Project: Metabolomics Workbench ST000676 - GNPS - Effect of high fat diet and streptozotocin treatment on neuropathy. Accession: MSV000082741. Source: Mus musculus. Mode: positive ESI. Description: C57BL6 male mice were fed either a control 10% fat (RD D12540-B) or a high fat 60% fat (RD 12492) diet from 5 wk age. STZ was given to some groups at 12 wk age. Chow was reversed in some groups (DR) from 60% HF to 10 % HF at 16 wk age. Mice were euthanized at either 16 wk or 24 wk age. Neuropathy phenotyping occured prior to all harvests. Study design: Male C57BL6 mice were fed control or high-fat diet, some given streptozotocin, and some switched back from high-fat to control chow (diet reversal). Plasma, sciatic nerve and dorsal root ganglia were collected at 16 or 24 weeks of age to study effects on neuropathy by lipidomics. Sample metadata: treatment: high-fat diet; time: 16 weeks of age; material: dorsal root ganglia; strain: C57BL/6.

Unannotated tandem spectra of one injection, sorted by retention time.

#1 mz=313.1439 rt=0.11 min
<pre>
91.052 | 903
149.019 | 999
205.080 | 296
239.063 | 48
296.199 | 26
</pre>

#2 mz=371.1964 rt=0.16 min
<pre>
59.063 | 663
88.117 | 24
128.953 | 17
129.056 | 87
147.063 | 15
166.951 | 44
197.101 | 27
227.127 | 16
241.180 | 36
244.935 | 23
251.008 | 30
259.200 | 31
267.983 | 14
268.268 | 14
268.975 | 94
285.170 | 22
310.944 | 15
311.027 | 56
341.201 | 27
354.246 | 32
354.345 | 50
354.374 | 68
355.228 | 32
371.198 | 999
</pre>

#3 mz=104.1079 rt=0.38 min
<pre>
58.067 | 392
59.075 | 39
60.082 | 521
104.105 | 999
</pre>

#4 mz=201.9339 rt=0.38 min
<pre>
102.097 | 11
104.109 | 49
142.989 | 51
149.090 | 13
185.154 | 58
201.935 | 999
</pre>

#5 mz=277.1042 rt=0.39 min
<pre>
112.896 | 412
136.940 | 27
277.104 | 999
</pre>

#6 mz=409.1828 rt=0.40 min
<pre>
112.896 | 176
114.893 | 320
136.940 | 94
138.938 | 26
210.873 | 47
212.871 | 160
234.917 | 40
236.916 | 25
268.836 | 15
308.850 | 84
310.848 | 688
327.046 | 25
409.182 | 999
</pre>

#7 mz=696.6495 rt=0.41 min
<pre>
112.898 | 165
136.941 | 262
218.942 | 172
234.916 | 396
236.915 | 211
268.829 | 113
270.832 | 123
292.878 | 371
294.875 | 230
308.849 | 189
316.918 | 247
318.922 | 311
332.894 | 261
334.888 | 146
416.901 | 173
418.694 | 122
442.741 | 147
498.900 | 283
500.703 | 242
500.901 | 220
516.673 | 221
516.869 | 183
540.712 | 199
596.875 | 248
598.673 | 315
598.872 | 550
636.810 | 102
696.650 | 999
</pre>

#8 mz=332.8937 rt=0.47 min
<pre>
136.941 | 999
234.918 | 877
332.894 | 342
</pre>

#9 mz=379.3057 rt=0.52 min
<pre>
88.113 | 259
114.895 | 37
116.052 | 54
136.936 | 13
136.947 | 15
136.976 | 20
138.933 | 20
138.982 | 13
164.020 | 101
192.143 | 12
250.086 | 21
278.064 | 22
280.916 | 15
280.951 | 18
281.108 | 18
281.151 | 44
292.192 | 18
295.210 | 17
296.924 | 73
297.108 | 34
304.207 | 54
319.111 | 16
334.933 | 56
344.215 | 20
344.229 | 34
362.124 | 168
362.245 | 109
379.307 | 999
</pre>

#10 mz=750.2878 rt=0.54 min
<pre>
364.119 | 999
425.138 | 224
750.291 | 247
</pre>

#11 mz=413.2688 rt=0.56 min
<pre>
88.113 | 305
105.074 | 7
233.041 | 11
283.093 | 7
302.187 | 15
309.082 | 6
315.090 | 11
326.166 | 8
331.153 | 6
338.163 | 26
339.105 | 6
343.175 | 7
376.258 | 23
378.184 | 12
378.202 | 26
396.229 | 151
413.267 | 999
</pre>

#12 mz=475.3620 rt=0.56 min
<pre>
59.062 | 22
88.113 | 70
89.116 | 30
99.092 | 10
100.112 | 57
119.083 | 9
292.204 | 13
317.110 | 20
376.259 | 450
377.265 | 19
387.171 | 15
415.205 | 47
416.215 | 11
458.253 | 9
473.760 | 11
473.859 | 10
475.359 | 999
</pre>

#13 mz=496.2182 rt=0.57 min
<pre>
398.241 | 125
414.216 | 999
496.217 | 128
</pre>

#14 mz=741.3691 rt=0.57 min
<pre>
366.118 | 47
414.216 | 999
415.217 | 136
416.215 | 301
425.149 | 23
427.133 | 49
453.159 | 25
741.367 | 354
</pre>

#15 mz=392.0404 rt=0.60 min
<pre>
149.022 | 236
150.019 | 55
150.029 | 109
279.160 | 67
302.190 | 104
318.296 | 36
351.190 | 56
357.237 | 38
375.237 | 113
375.256 | 96
376.261 | 999
</pre>

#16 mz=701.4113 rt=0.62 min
<pre>
326.163 | 116
376.259 | 999
453.168 | 22
701.412 | 983
</pre>

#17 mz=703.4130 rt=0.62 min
<pre>
326.167 | 19
327.175 | 24
328.158 | 83
328.321 | 24
376.259 | 914
377.265 | 136
378.264 | 91
398.244 | 30
399.236 | 30
409.163 | 47
425.137 | 538
437.200 | 22
703.418 | 999
</pre>

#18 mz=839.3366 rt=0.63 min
<pre>
425.135 | 272
453.167 | 999
463.364 | 246
464.366 | 301
839.338 | 241
</pre>

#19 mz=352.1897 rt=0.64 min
<pre>
74.099 | 55
88.020 | 24
88.113 | 999
116.051 | 93
116.061 | 25
265.086 | 60
317.203 | 38
317.220 | 23
335.212 | 55
335.239 | 32
</pre>

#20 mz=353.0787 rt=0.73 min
<pre>
59.063 | 14
74.101 | 17
88.115 | 37
89.113 | 11
89.119 | 14
123.078 | 7
151.075 | 15
175.115 | 5
198.126 | 8
204.147 | 11
215.140 | 9
233.150 | 21
249.186 | 6
270.106 | 7
293.216 | 41
323.259 | 14
335.162 | 7
336.253 | 37
336.261 | 7
338.246 | 15
353.079 | 999
</pre>

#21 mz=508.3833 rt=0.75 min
<pre>
89.061 | 23
93.075 | 7
107.089 | 10
109.100 | 9
121.105 | 17
125.096 | 8
133.087 | 39
135.116 | 90
151.096 | 23
153.127 | 13
177.109 | 13
191.179 | 89
195.122 | 120
230.246 | 182
239.148 | 108
283.175 | 220
300.280 | 15
300.776 | 19
301.283 | 9
341.265 | 28
385.300 | 19
460.407 | 12
460.418 | 8
461.405 | 8
473.358 | 15
491.338 | 13
491.373 | 11
508.385 | 999
</pre>

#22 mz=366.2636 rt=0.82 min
<pre>
88.079 | 39
88.113 | 999
279.094 | 35
348.293 | 37
366.262 | 433
</pre>

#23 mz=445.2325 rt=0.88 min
<pre>
59.063 | 136
102.123 | 16
194.115 | 13
202.963 | 10
220.973 | 17
297.001 | 20
300.276 | 7
341.024 | 5
363.168 | 11
384.926 | 14
385.120 | 8
385.230 | 11
404.159 | 11
428.224 | 17
428.322 | 12
445.234 | 999
</pre>

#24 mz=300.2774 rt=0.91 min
<pre>
55.060 | 10
58.068 | 153
123.118 | 8
134.070 | 6
137.132 | 8
139.078 | 6
140.144 | 161
149.130 | 6
165.084 | 9
171.126 | 6
186.997 | 6
209.149 | 63
235.165 | 69
258.165 | 7
259.166 | 8
261.177 | 12
263.734 | 56
265.180 | 7
265.213 | 22
275.202 | 32
283.172 | 29
283.232 | 20
283.263 | 11
300.277 | 999
</pre>

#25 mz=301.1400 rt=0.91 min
<pre>
58.067 | 80
59.072 | 5
123.115 | 7
140.143 | 66
141.147 | 25
180.978 | 11
209.150 | 14
210.158 | 8
235.164 | 18
236.170 | 16
240.232 | 10
261.182 | 6
262.186 | 7
263.729 | 7
264.236 | 31
264.738 | 6
275.198 | 13
284.190 | 6
284.233 | 5
301.142 | 999
</pre>

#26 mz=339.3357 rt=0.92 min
<pre>
58.069 | 48
59.062 | 43
59.070 | 19
98.979 | 43
121.066 | 36
140.142 | 125
149.095 | 78
159.000 | 38
161.095 | 41
175.109 | 27
219.008 | 20
239.131 | 21
241.170 | 21
256.965 | 64
257.186 | 32
266.178 | 22
278.963 | 42
279.229 | 22
289.219 | 43
304.248 | 29
307.216 | 18
307.226 | 35
321.185 | 36
321.242 | 154
321.275 | 53
322.252 | 85
322.276 | 18
339.340 | 999
</pre>

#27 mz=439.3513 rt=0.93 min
<pre>
58.069 | 34
133.067 | 26
140.144 | 167
253.105 | 27
256.968 | 28
275.212 | 28
300.279 | 999
300.779 | 30
321.265 | 21
347.310 | 32
348.288 | 53
357.138 | 103
373.317 | 55
439.347 | 168
</pre>

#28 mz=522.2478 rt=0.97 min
<pre>
88.114 | 28
105.071 | 182
119.052 | 32
185.093 | 29
201.126 | 58
244.230 | 23
244.267 | 39
265.106 | 130
283.106 | 24
304.196 | 57
305.199 | 118
337.264 | 71
381.251 | 28
385.153 | 50
385.171 | 115
399.148 | 36
421.148 | 59
437.107 | 68
487.282 | 72
505.228 | 999
505.318 | 50
505.337 | 43
522.245 | 547
</pre>

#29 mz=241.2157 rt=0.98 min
<pre>
57.070 | 33
67.057 | 35
91.057 | 21
98.975 | 999
98.996 | 29
99.025 | 29
107.087 | 30
116.984 | 43
116.989 | 39
125.096 | 32
128.089 | 33
140.001 | 660
140.075 | 34
158.997 | 235
159.032 | 153
165.063 | 37
180.977 | 362
181.030 | 63
200.020 | 81
200.030 | 31
200.057 | 173
200.194 | 20
205.193 | 62
213.175 | 42
223.174 | 32
241.220 | 50
</pre>

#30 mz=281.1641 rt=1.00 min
<pre>
121.027 | 45
122.032 | 33
123.033 | 25
127.089 | 28
138.026 | 30
149.023 | 525
149.130 | 21
150.026 | 780
151.028 | 999
169.123 | 49
205.089 | 47
206.095 | 97
207.090 | 212
245.234 | 22
263.204 | 59
263.232 | 70
281.164 | 392
</pre>

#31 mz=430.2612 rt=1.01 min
<pre>
88.114 | 999
115.076 | 100
121.100 | 41
169.019 | 24
213.056 | 27
268.273 | 91
313.136 | 33
333.295 | 68
333.312 | 102
350.326 | 174
372.154 | 107
372.312 | 107
372.343 | 179
381.274 | 109
395.296 | 111
413.241 | 905
413.334 | 113
421.741 | 114
</pre>

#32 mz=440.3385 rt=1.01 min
<pre>
57.073 | 26
58.070 | 9
59.063 | 8
60.080 | 8
71.086 | 23
85.026 | 26
88.115 | 10
101.021 | 10
102.132 | 11
113.134 | 32
117.020 | 14
145.051 | 13
162.975 | 27
173.155 | 14
180.979 | 203
198.990 | 144
289.227 | 18
296.255 | 18
300.270 | 18
301.273 | 18
301.294 | 14
311.116 | 126
311.141 | 23
423.217 | 21
423.244 | 219
423.326 | 32
423.346 | 16
440.339 | 999
</pre>

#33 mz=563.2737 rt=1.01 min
<pre>
59.063 | 102
88.114 | 14
89.063 | 14
202.130 | 14
355.991 | 10
466.383 | 33
503.204 | 51
563.272 | 999
</pre>

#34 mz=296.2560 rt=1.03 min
<pre>
121.028 | 29
149.023 | 999
205.085 | 175
279.158 | 232
296.255 | 289
</pre>

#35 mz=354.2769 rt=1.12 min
<pre>
59.062 | 80
88.113 | 708
125.092 | 15
149.064 | 24
205.123 | 44
253.141 | 37
267.175 | 14
273.256 | 24
294.184 | 15
301.230 | 30
319.260 | 92
336.291 | 16
337.179 | 28
337.212 | 25
337.270 | 178
354.279 | 999
</pre>

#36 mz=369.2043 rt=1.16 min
<pre>
59.064 | 88
88.115 | 86
102.128 | 155
103.130 | 109
121.030 | 368
135.077 | 89
149.061 | 597
163.081 | 59
163.111 | 39
191.109 | 222
205.110 | 66
205.123 | 110
219.133 | 68
219.147 | 91
247.134 | 999
266.966 | 200
274.268 | 152
275.272 | 450
275.286 | 336
295.176 | 79
301.142 | 27
333.320 | 28
351.202 | 287
351.271 | 86
351.281 | 172
</pre>

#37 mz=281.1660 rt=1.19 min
<pre>
57.074 | 34
121.029 | 57
122.031 | 33
123.035 | 42
149.023 | 626
149.125 | 30
150.026 | 828
151.029 | 999
205.084 | 63
206.091 | 53
207.091 | 125
207.172 | 24
263.236 | 72
281.166 | 286
</pre>

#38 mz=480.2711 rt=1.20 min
<pre>
135.121 | 30
165.097 | 25
201.238 | 28
247.209 | 46
280.267 | 27
308.286 | 56
308.300 | 49
339.251 | 999
416.956 | 27
463.267 | 21
471.816 | 97
471.833 | 62
480.276 | 620
</pre>

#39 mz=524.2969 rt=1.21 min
<pre>
339.288 | 999
352.288 | 34
361.277 | 28
419.251 | 21
452.776 | 37
481.214 | 24
481.235 | 29
481.258 | 24
506.279 | 58
515.829 | 23
515.849 | 78
524.291 | 991
</pre>

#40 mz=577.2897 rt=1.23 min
<pre>
59.062 | 41
133.089 | 8
150.022 | 23
298.326 | 16
299.311 | 16
394.850 | 14
480.404 | 26
541.238 | 18
560.334 | 6
560.383 | 67
560.418 | 17
575.597 | 23
577.287 | 999
</pre>

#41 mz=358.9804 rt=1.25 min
<pre>
59.063 | 14
83.089 | 7
88.024 | 51
116.054 | 144
123.046 | 9
211.960 | 82
239.962 | 8
248.060 | 8
254.143 | 7
254.887 | 8
256.970 | 32
257.955 | 13
257.967 | 27
280.936 | 13
282.219 | 31
285.237 | 40
298.804 | 9
298.958 | 23
299.011 | 18
301.139 | 30
309.209 | 40
309.252 | 14
310.205 | 19
342.095 | 112
342.119 | 10
342.155 | 15
358.981 | 999
</pre>

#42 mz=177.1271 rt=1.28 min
<pre>
54.989 | 85
91.051 | 73
91.062 | 36
98.977 | 999
103.038 | 116
107.050 | 237
119.040 | 83
119.087 | 625
135.086 | 89
159.001 | 145
159.031 | 289
</pre>

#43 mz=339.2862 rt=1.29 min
<pre>
59.062 | 152
98.977 | 175
121.029 | 457
121.100 | 98
137.096 | 87
149.061 | 999
149.089 | 109
158.992 | 128
161.093 | 151
165.069 | 172
180.981 | 90
183.079 | 131
189.122 | 229
189.132 | 118
217.113 | 120
217.126 | 197
227.085 | 90
238.097 | 103
241.166 | 341
256.961 | 235
256.976 | 116
267.136 | 475
279.185 | 149
283.139 | 121
303.271 | 129
321.180 | 426
321.253 | 133
321.278 | 306
</pre>

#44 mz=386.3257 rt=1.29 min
<pre>
59.065 | 68
74.105 | 23
85.028 | 60
88.110 | 44
102.131 | 93
109.100 | 21
135.121 | 24
315.263 | 12
327.076 | 594
351.277 | 45
351.296 | 51
351.323 | 57
369.121 | 350
369.140 | 124
369.262 | 78
369.300 | 26
369.340 | 26
386.327 | 999
</pre>

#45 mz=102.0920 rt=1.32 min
<pre>
58.069 | 21
60.047 | 999
60.083 | 164
102.092 | 998
</pre>

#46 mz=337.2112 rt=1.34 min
<pre>
59.064 | 999
59.088 | 22
135.079 | 43
149.060 | 28
215.137 | 28
279.096 | 65
281.160 | 43
296.230 | 22
319.274 | 52
320.231 | 23
337.211 | 890
</pre>

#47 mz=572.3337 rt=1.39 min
<pre>
125.004 | 7
184.072 | 276
184.089 | 64
537.394 | 42
572.336 | 999
</pre>

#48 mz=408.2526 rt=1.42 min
<pre>
57.075 | 35
71.090 | 29
88.114 | 999
116.054 | 119
129.102 | 53
130.106 | 40
149.022 | 459
163.078 | 59
167.034 | 45
172.114 | 912
195.119 | 65
209.033 | 168
223.062 | 95
224.079 | 52
225.058 | 35
225.072 | 26
281.060 | 39
283.055 | 117
299.090 | 80
321.148 | 145
391.108 | 160
391.263 | 46
391.289 | 426
391.320 | 183
391.350 | 23
</pre>

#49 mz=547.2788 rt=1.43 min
<pre>
59.063 | 112
89.061 | 17
121.061 | 18
133.089 | 26
134.087 | 14
166.092 | 12
177.110 | 25
178.121 | 14
184.066 | 33
184.076 | 31
185.078 | 19
209.118 | 21
210.124 | 17
247.206 | 19
248.209 | 13
291.235 | 16
292.237 | 81
336.260 | 24
359.198 | 18
403.237 | 45
404.228 | 38
404.246 | 18
486.205 | 21
529.383 | 59
530.380 | 394
545.526 | 17
545.681 | 17
547.281 | 999
</pre>

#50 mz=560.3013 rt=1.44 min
<pre>
59.062 | 999
59.066 | 462
71.067 | 72
291.217 | 879
465.214 | 556
</pre>

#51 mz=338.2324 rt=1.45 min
<pre>
59.064 | 999
60.068 | 219
60.083 | 142
107.049 | 50
137.137 | 37
149.024 | 39
172.116 | 63
188.113 | 66
204.093 | 91
280.088 | 53
280.102 | 80
280.273 | 120
321.234 | 57
</pre>
